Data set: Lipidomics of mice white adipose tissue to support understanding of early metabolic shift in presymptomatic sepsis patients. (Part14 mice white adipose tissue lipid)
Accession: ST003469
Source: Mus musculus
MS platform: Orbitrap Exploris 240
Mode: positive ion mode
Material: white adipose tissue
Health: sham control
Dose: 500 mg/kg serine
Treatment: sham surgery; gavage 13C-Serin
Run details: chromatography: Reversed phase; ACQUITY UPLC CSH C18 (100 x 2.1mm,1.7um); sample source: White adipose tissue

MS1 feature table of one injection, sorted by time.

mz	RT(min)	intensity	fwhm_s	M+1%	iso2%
417.337	2.04	2.0e6	4	27	-
536.166	2.04	1.4e6	4	-	-
250.038	2.04	1.2e6	5	-	-
207.033	2.05	9.4e5	5	-	-
490.426	2.05	8.4e5	2	-	-
546.400	2.06	2.4e6	3	-	-
523.324	2.06	2.3e6	3	-	-
439.319	2.06	9.0e5	3	-	-
518.368	2.07	5.4e6	3	31	-
574.431	2.07	3.1e6	4	42	-
560.416	2.08	9.3e5	3	-	-
479.335	2.09	1.7e6	3	33	-
502.410	2.09	1.5e6	3	31	-
614.143	2.11	1.0e6	7	60	38
514.410	2.13	3.4e6	4	34	-
493.293	2.13	2.6e6	4	28	-
714.605	2.16	1.5e6	2	47	-
742.636	2.16	1.3e6	2	45	-
327.289	2.17	3.7e6	7	22	3
466.316	2.17	1.5e6	3	24	-
707.503	2.18	3.6e6	6	44	12
685.578	2.18	3.1e6	6	-	-
690.533	2.18	3.1e6	7	-	-
515.396	2.19	5.0e6	3	55	-
415.237	2.19	4.5e6	6	21	3
479.335	2.19	3.7e6	3	33	6
313.274	2.19	2.5e6	5	18	-
713.512	2.19	2.4e6	4	44	11
714.473	2.19	2.1e6	5	43	16
331.284	2.19	1.7e6	5	21	-
735.485	2.19	1.3e6	4	34	33
683.543	2.19	1.3e6	3	30	-
1037.772	2.19	1.2e6	3	54	-
685.521	2.19	1.1e6	4	28	-
762.503	2.19	1.1e6	3	36	-
447.099	2.19	9.9e5	5	44	25
680.535	2.19	8.5e5	3	86	-
239.237	2.19	7.8e5	5	18	-
532.340	2.20	3.4e6	5	32	-
474.379	2.20	2.4e6	4	29	6
397.331	2.20	9.2e5	5	29	-
706.507	2.21	7.8e5	7	-	-
693.536	2.23	1.3e6	7	-	-
614.143	2.24	1.1e6	4	-	-
514.373	2.24	8.2e5	3	24	-
355.070	2.25	5.5e6	5	33	19
514.411	2.25	1.6e6	4	25	-
228.196	2.25	1.5e6	4	14	-
448.185	2.25	1.2e6	4	30	20
408.308	2.25	1.1e6	3	29	-
714.605	2.25	1.1e6	4	54	-
742.637	2.25	1.0e6	4	-	-
500.395	2.26	3.1e6	5	35	-
505.086	2.26	9.5e5	5	35	24
431.384	2.27	1.7e6	3	26	-
476.217	2.27	1.2e6	3	38	-
459.416	2.27	9.7e5	4	40	-
690.141	2.28	2.2e6	4	62	51
523.097	2.29	1.8e6	5	52	36
530.440	2.29	1.3e6	5	32	-
540.124	2.30	2.6e6	6	45	31
424.415	2.37	2.0e6	4	30	5
519.139	2.38	1.9e6	5	47	31
463.131	2.38	8.0e5	7	40	27
466.426	2.40	9.0e5	4	31	-
474.379	2.40	8.1e5	4	32	-
530.442	2.41	8.2e5	5	35	7
690.141	2.43	3.1e6	3	60	46
225.185	2.43	1.1e6	4	16	-
429.089	2.44	6.5e6	4	37	25
447.099	2.44	2.8e6	4	40	27
537.149	2.44	1.5e6	5	55	-
486.379	2.44	9.9e5	5	30	-
564.402	2.44	8.6e5	5	31	-
582.207	2.46	1.5e6	5	52	33
484.436	2.47	1.3e6	5	29	-
431.384	2.47	1.1e6	4	28	-
459.416	2.47	1.1e6	4	28	-
228.196	2.47	1.1e6	4	14	-
542.442	2.55	1.3e6	6	32	-
534.355	2.59	6.6e6	5	33	6
469.081	2.61	1.1e6	4	41	25
547.402	2.62	1.8e6	4	34	7
447.099	2.62	1.6e6	4	43	26
429.089	2.62	1.1e6	5	40	25
464.126	2.62	8.3e5	4	41	25
474.313	2.62	8.1e5	4	32	-
419.313	2.65	1.5e6	4	23	-
410.399	2.69	1.5e6	4	28	3
328.321	2.72	1.2e6	4	23	-
457.287	2.75	1.1e6	4	31	4
456.405	2.76	1.9e6	5	30	5
530.376	2.76	1.6e6	4	37	7
658.444	2.78	1.7e6	5	42	11
522.452	2.79	2.6e6	3	38	7
499.376	2.80	5.5e6	4	36	7
255.195	2.80	2.9e6	4	17	-
550.483	2.80	2.1e6	4	43	11
237.185	2.80	1.2e6	4	16	-
536.468	2.80	8.0e5	4	43	-
